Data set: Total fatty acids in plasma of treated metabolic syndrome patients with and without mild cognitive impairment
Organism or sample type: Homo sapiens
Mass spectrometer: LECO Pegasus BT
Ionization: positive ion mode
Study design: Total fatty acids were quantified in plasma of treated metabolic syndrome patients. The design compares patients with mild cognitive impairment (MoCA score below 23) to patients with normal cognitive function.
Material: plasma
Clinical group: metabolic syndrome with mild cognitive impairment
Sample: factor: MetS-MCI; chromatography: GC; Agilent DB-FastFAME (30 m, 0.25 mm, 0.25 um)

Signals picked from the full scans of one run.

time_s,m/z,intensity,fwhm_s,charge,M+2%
503,74.036,6.1e4,173,-,-
503,87.044,4.0e4,173,-,-
625,55.054,2.1e5,64,-,-
892,79.054,3.1e3,34,-,-
1001,74.015,1.0e2,30,-,-
1084,67.042,1.9e2,4,-,-
1118,79.054,4.7e3,16,-,-
1136,79.054,1.5e4,16,-,-
1205,74.015,1.1e2,24,-,-
